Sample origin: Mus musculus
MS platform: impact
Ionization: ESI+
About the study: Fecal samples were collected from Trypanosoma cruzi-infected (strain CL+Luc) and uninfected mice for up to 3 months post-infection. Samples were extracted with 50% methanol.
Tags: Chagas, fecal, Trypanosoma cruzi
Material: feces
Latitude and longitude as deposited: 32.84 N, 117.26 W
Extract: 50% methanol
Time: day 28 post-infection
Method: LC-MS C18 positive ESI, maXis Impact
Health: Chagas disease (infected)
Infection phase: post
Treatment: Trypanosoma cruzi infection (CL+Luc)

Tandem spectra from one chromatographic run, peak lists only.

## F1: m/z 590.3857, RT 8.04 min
Product m/z    height
117.096        7
131.074        7
186.128        2
313.208        3
389.253        4
447.294        2
519.333        2
533.018        3
554.376        41
554.875        16
555.379        10
555.871        4
587.372        4
590.385        100

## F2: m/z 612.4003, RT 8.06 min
Product m/z    height
117.097        4
131.074        1
175.139        3
279.237        1
389.216        2
389.251        1
419.265        1
447.263        2
505.301        2
563.358        1
576.892        1
583.396        3
583.895        2
612.398        100

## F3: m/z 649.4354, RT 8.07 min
Product m/z    height
117.097        5
131.075        6
133.091        3
175.139        6
233.179        3
343.198        8
389.251        3
447.297        3
612.399        4
612.894        3
637.407        3
646.468        3
647.440        19
649.435        100

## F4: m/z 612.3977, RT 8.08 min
Product m/z    height
117.060        2
117.097        3
175.138        2
313.204        1
331.177        2
371.244        1
389.216        2
447.261        3
505.302        2
563.338        2
583.400        5
583.892        2
584.404        2
612.398        100

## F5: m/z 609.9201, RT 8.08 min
Product m/z    height
87.050         27
117.059        31
117.097        64
157.130        29
175.137        54
184.079        28
186.129        25
389.218        40
389.252        49
447.256        63
505.304        42
583.397        100
583.898        66
606.410        36

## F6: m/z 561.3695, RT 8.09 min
Product m/z    height
117.098        7
175.137        8
245.234        6
331.212        6
371.240        6
389.255        11
505.338        7
515.323        6
525.348        34
525.854        16
526.357        11
559.306        8
559.383        73
561.363        100

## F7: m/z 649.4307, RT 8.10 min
Product m/z    height
103.080        8
117.095        8
131.075        23
175.140        11
333.242        8
337.240        12
389.255        6
521.322        7
612.396        30
612.896        14
613.389        7
646.474        12
647.442        38
649.428        100

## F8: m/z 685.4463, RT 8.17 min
Product m/z    height
103.044        2
117.096        4
157.107        2
175.139        4
186.128        2
233.179        2
361.188        2
389.252        2
447.300        2
477.267        2
593.355        2
651.399        2
656.450        1
685.446        100

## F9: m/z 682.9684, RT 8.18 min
Product m/z    height
103.045        49
108.092        28
115.081        33
117.096        73
175.138        100
186.131        34
233.180        30
313.202        28
361.188        35
389.252        37
419.228        31
477.269        33
651.391        30
679.472        31

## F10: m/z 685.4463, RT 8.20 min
Product m/z    height
103.046        2
117.096        5
157.108        2
175.139        4
186.130        2
233.180        2
313.201        2
331.211        2
389.254        3
477.271        2
535.307        2
593.352        3
651.400        3
685.447        100

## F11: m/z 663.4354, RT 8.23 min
Product m/z    height
103.044        2
115.083        2
117.097        6
157.108        2
175.139        3
331.214        2
389.252        3
433.243        3
447.294        2
491.285        2
549.326        3
607.367        2
634.425        2
663.433        100

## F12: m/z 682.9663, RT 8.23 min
Product m/z    height
103.045        10
117.096        20
157.108        8
157.128        9
175.137        19
233.180        11
419.235        13
447.294        13
651.395        9
656.951        13
678.955        13
679.457        100
679.957        37
680.461        19

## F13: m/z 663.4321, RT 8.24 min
Product m/z    height
99.086         3
103.045        4
117.097        7
157.127        2
175.139        5
233.180        2
313.202        2
433.246        3
447.293        3
491.285        2
549.321        3
634.434        2
634.927        3
663.432        100

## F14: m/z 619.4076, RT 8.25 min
Product m/z    height
117.097        10
131.077        5
279.232        5
297.250        4
313.199        4
337.236        30
338.240        8
371.246        5
540.004        5
583.398        39
583.899        27
584.402        8
617.431        6
619.406        100

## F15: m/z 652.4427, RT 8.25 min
Product m/z    height
99.085         21
117.096        36
131.075        21
175.138        34
233.179        17
337.274        100
375.199        22
433.241        29
491.285        24
549.326        18
607.365        20
648.918        17
649.405        19
649.441        20

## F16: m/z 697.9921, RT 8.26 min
Product m/z    height
115.081        27
117.095        100
131.075        42
133.091        44
157.109        27
157.128        39
175.139        41
177.120        26
186.130        27
313.203        28
663.432        48
681.438        59
694.440        26
696.438        65

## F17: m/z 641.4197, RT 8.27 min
Product m/z    height
117.059        2
117.097        5
175.139        3
313.204        2
331.182        2
389.218        3
389.253        3
447.260        3
505.299        2
563.343        3
612.416        5
612.921        4
621.379        2
641.419        100

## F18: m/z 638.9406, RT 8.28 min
Product m/z    height
115.081        39
117.061        34
117.096        100
175.139        48
186.128        36
233.178        36
389.219        33
389.254        40
447.259        47
612.421        82
612.915        33
621.385        34
635.430        33
635.926        44

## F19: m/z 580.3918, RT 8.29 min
Product m/z    height
117.096        100
131.076        58
157.127        50
175.138        56
313.202        86
389.251        74
447.300        77
461.276        84
481.260        64
484.291        49
505.338        61
539.309        47
563.383        88
571.364        44

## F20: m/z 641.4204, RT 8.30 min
Product m/z    height
117.060        2
117.096        4
175.137        4
233.180        2
331.182        2
389.222        3
447.258        2
447.296        2
505.304        2
563.348        2
612.412        5
612.919        3
621.383        2
641.419        100

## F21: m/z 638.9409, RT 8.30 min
Product m/z    height
117.060        47
117.096        88
157.128        35
175.138        82
233.177        38
313.199        48
447.257        50
447.291        37
563.345        36
612.416        63
612.920        56
621.383        41
635.434        100
635.933        48

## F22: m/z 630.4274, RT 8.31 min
Product m/z    height
99.086         36
108.093        27
115.082        41
117.060        47
117.097        100
133.091        30
175.101        28
175.139        56
233.179        35
331.174        30
389.216        48
447.257        53
505.303        50
563.346        48

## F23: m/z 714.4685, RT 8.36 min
Product m/z    height
117.096        6
157.108        2
157.129        2
175.138        5
186.129        4
233.179        2
313.202        2
361.187        2
419.229        2
447.295        3
593.355        3
651.399        3
709.433        3
714.467        100

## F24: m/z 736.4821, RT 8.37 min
Product m/z    height
117.096        10
157.110        3
157.130        2
175.138        6
186.127        2
233.182        3
331.217        2
335.261        3
389.255        3
405.210        2
447.299        3
579.340        3
695.417        2
736.479        100

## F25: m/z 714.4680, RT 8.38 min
Product m/z    height
103.045        2
117.096        5
157.109        3
175.138        3
186.129        4
233.179        2
313.201        2
389.254        4
447.297        3
535.312        2
593.352        3
651.394        3
709.436        2
714.467        100

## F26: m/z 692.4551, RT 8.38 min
Product m/z    height
117.097        5
157.109        2
175.139        5
233.178        2
313.202        2
375.201        2
389.250        2
433.236        2
447.299        2
491.279        3
607.371        2
663.446        2
665.410        2
692.454        100

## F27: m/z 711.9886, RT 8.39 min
Product m/z    height
99.087         38
103.047        31
117.096        100
157.127        34
175.137        81
233.181        47
389.252        42
419.226        43
477.271        31
535.309        44
593.352        30
651.399        38
708.479        83
709.440        52

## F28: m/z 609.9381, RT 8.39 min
Product m/z    height
108.093        24
117.096        84
157.107        24
157.126        28
175.138        77
186.129        31
233.180        39
313.201        29
389.254        86
447.296        70
505.337        100
563.379        72
606.387        40
607.054        32

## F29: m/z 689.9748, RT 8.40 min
Product m/z    height
103.047        39
117.096        100
157.109        30
175.138        65
233.179        51
313.201        27
331.215        34
375.203        34
447.297        42
491.281        37
549.323        40
663.450        40
665.411        37
686.463        38

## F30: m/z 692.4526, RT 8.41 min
Product m/z    height
99.086         2
103.044        3
117.097        5
175.138        4
186.129        3
375.201        3
389.252        3
433.243        2
447.294        3
491.284        2
549.329        2
607.372        2
665.410        2
692.454        100

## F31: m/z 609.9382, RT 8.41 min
Product m/z    height
117.097        100
157.128        38
175.139        63
233.177        35
313.206        26
331.213        51
371.243        38
389.253        74
447.294        87
448.305        39
505.338        58
563.380        65
606.383        25
606.722        38

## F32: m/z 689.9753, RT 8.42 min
Product m/z    height
115.082        31
117.097        100
157.127        29
175.138        71
186.129        36
389.255        36
433.243        35
447.294        40
491.281        31
549.328        33
607.371        25
665.410        45
686.467        44
686.969        27

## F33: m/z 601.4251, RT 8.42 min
Product m/z    height
89.065         36
99.085         29
117.097        79
133.091        39
175.138        53
233.175        28
313.201        29
331.212        37
371.242        33
389.253        100
447.294        80
505.336        77
506.343        32
563.373        60

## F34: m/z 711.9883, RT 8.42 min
Product m/z    height
117.096        28
157.127        15
175.137        27
233.178        13
447.293        12
477.267        13
707.978        23
708.480        100
708.788        39
708.981        41
709.118        29
709.476        35
709.795        23
710.441        12

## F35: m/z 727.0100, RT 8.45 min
Product m/z    height
115.080        33
117.097        100
131.074        31
133.091        30
175.135        63
186.128        30
233.179        46
306.285        60
447.298        33
681.430        34
723.471        44
723.798        50
724.134        37
725.456        39

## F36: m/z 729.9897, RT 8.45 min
Product m/z    height
117.095        9
175.138        8
186.131        4
233.177        4
306.283        8
313.203        5
389.258        5
447.297        6
449.272        5
507.313        5
565.356        5
623.399        4
728.463        13
729.990        100

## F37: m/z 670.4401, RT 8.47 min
Product m/z    height
115.081        2
117.096        5
157.107        3
175.137        5
233.181        2
389.217        3
389.250        3
447.256        2
447.296        2
505.311        2
563.345        3
641.432        3
641.941        2
670.439        100

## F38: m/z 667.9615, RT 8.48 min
Product m/z    height
117.060        37
117.095        68
175.137        57
389.221        28
389.254        28
447.259        36
505.307        33
641.438        54
641.945        35
664.448        29
664.761        100
665.100        97
665.437        97
665.766        33

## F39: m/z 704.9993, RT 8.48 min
Product m/z    height
99.086         40
117.097        100
131.075        28
133.092        39
175.138        70
233.179        55
447.292        42
505.337        34
579.375        31
637.415        35
670.443        42
670.942        41
695.462        46
703.446        76

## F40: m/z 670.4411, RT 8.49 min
Product m/z    height
117.097        4
175.138        3
313.203        2
331.212        2
389.218        3
389.254        3
447.260        3
447.293        3
505.294        3
563.346        2
621.383        3
641.432        3
641.945        3
670.441        100

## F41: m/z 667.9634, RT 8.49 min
Product m/z    height
117.060        18
117.096        43
175.138        25
389.254        18
447.258        24
447.292        22
505.298        19
505.335        20
641.940        26
664.449        25
664.766        87
665.101        100
665.430        50
665.766        28

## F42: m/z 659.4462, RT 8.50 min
Product m/z    height
99.086         42
115.082        55
117.060        57
117.096        94
133.092        48
157.128        51
166.097        41
175.138        100
389.218        76
447.257        54
505.305        59
563.336        49
621.387        77
656.420        46

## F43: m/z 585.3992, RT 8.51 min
Product m/z    height
117.096        85
188.109        38
313.205        46
331.214        43
389.254        100
433.758        30
437.233        33
447.292        71
491.309        29
505.334        75
553.320        29
563.375        31
582.385        51
583.389        44

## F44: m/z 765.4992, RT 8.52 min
Product m/z    height
103.045        3
115.082        3
117.097        8
157.125        3
175.139        8
186.129        3
233.178        4
389.256        4
447.296        4
505.332        3
579.333        3
695.418        4
753.458        4
765.499        100

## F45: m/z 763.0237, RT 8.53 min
Product m/z    height
99.086         44
103.044        65
117.096        100
157.110        64
175.137        90
233.179        72
313.203        41
389.253        44
405.217        40
447.292        70
579.335        44
695.420        49
753.467        54
759.514        72

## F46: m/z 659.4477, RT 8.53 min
Product m/z    height
115.081        38
117.096        88
133.090        40
157.111        40
157.127        58
175.137        100
233.179        32
371.244        36
389.218        34
389.254        36
491.324        30
505.315        37
563.374        38
656.422        31

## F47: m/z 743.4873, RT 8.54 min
Product m/z    height
117.096        7
157.110        3
157.126        3
175.137        5
186.129        3
389.253        4
419.228        3
447.296        4
477.271        3
505.340        3
593.352        3
651.391        4
709.436        3
743.487        100

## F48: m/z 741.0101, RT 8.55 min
Product m/z    height
87.051         32
103.044        41
117.097        93
157.108        38
157.127        41
175.137        100
233.181        56
389.254        51
419.228        44
477.271        39
505.340        38
535.310        42
709.445        32
737.500        37

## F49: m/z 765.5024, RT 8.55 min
Product m/z    height
115.081        3
117.097        7
157.110        3
157.125        3
175.137        6
186.130        3
233.181        3
389.254        3
447.296        5
505.336        2
521.293        3
637.380        3
753.459        4
765.501        100

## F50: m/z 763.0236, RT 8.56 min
Product m/z    height
115.081        24
117.096        82
157.110        26
157.124        23
175.137        88
186.129        30
233.179        37
389.249        30
447.297        25
579.336        25
637.374        20
753.463        23
759.515        100
760.009        39

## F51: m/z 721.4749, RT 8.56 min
Product m/z    height
117.096        9
157.125        3
175.138        3
186.129        3
233.181        3
375.203        3
389.256        3
433.237        3
447.295        3
491.281        3
505.335        3
607.369        3
665.408        3
721.474        100

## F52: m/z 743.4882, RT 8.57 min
Product m/z    height
117.096        5
157.108        3
157.128        3
175.138        5
186.128        3
233.177        3
389.252        3
447.297        4
477.268        3
535.312        3
593.351        3
651.394        4
709.439        3
743.488        100

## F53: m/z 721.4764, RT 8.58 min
Product m/z    height
99.087         2
103.045        2
117.096        5
157.110        2
175.138        4
186.129        3
375.205        2
389.254        3
433.242        4
491.289        3
505.335        3
549.323        2
607.366        3
721.474        100

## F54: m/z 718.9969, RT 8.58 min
Product m/z    height
103.046        39
115.082        34
117.097        95
157.109        33
157.128        31
175.138        100
233.178        33
389.254        36
433.243        32
447.295        31
491.284        29
549.324        36
607.367        38
665.407        39

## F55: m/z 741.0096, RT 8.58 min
Product m/z    height
115.081        30
117.096        92
157.125        38
175.139        52
233.179        54
313.203        31
389.252        41
447.296        41
477.267        34
505.337        33
651.396        38
709.435        36
737.499        100
738.006        31

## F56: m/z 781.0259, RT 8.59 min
Product m/z    height
117.097        8
133.090        4
175.138        7
186.129        4
389.253        4
447.292        5
493.299        3
505.338        4
551.340        3
667.424        3
725.469        5
779.203        3
779.506        6
781.025        100

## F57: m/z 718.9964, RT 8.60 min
Product m/z    height
103.045        44
108.093        33
117.096        98
157.126        46
175.138        100
233.180        53
389.250        46
433.245        40
447.292        49
491.285        46
505.335        32
549.316        49
563.369        38
692.477        34

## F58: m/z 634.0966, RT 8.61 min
Product m/z    height
89.066         20
99.087         22
117.096        90
157.125        22
175.138        57
233.178        29
313.200        44
331.214        41
371.242        35
389.253        89
447.296        100
505.337        61
563.378        64
621.424        37

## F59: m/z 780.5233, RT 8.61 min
Product m/z    height
99.087         4
117.097        8
133.092        4
151.090        4
157.127        4
175.138        8
186.130        6
313.205        4
389.252        4
447.296        6
563.378        3
725.467        4
778.869        4
780.525        100

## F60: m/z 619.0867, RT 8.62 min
Product m/z    height
87.049         31
89.065         30
99.086         33
117.097        100
133.093        60
144.082        33
157.129        41
175.138        66
233.178        33
313.199        33
389.253        97
447.295        71
505.337        54
597.348        43
